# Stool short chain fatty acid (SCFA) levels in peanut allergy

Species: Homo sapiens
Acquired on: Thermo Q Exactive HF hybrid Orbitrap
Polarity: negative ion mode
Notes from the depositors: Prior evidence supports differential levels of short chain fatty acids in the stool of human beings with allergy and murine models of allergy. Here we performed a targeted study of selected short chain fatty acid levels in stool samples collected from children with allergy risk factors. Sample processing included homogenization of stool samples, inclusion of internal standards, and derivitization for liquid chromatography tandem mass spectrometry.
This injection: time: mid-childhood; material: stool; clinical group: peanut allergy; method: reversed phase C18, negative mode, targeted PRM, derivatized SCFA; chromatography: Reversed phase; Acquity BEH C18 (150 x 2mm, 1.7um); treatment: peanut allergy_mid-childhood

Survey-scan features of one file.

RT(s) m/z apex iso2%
579 297.0628 4.4e3 -
579 253.1447 4.2e3 -
579 336.1571 1.3e4 -
579 377.8443 5.7e3 -
579 355.8621 4.1e3 -
580 307.1053 8.5e3 -
580 261.0996 1.0e4 -
580 471.2195 4.8e3 -
580 345.1559 4.2e3 -
580 324.8826 4.9e3 -
580 206.0570 6.2e3 -
580 160.8920 5.0e3 -
580 171.1021 4.7e3 -
581 291.8841 5.8e3 -
581 337.8892 4.8e3 -
581 308.1567 3.9e3 -
581 196.9465 1.1e4 -
581 215.1287 6.2e3 -
581 433.8372 4.4e3 -
581 156.8942 4.1e3 -
581 157.8715 6.9e3 -
581 239.1890 5.8e3 -
581 170.8326 4.2e3 -
582 171.8313 4.7e3 -
582 338.0611 4.5e3 -
582 259.0686 4.2e3 -
582 460.0869 4.0e3 -
582 438.2797 5.1e3 -
582 309.0998 1.2e4 -
582 261.8927 5.5e3 -
582 431.1327 8.4e3 -
582 339.9089 6.6e3 -
582 356.8883 4.3e3 -
582 263.8897 4.0e3 -
583 440.1330 1.6e4 -
583 432.0857 8.8e3 -
583 367.1367 4.1e3 -
583 315.0740 1.3e4 -
583 235.8632 8.5e3 -
583 261.9200 5.4e3 -
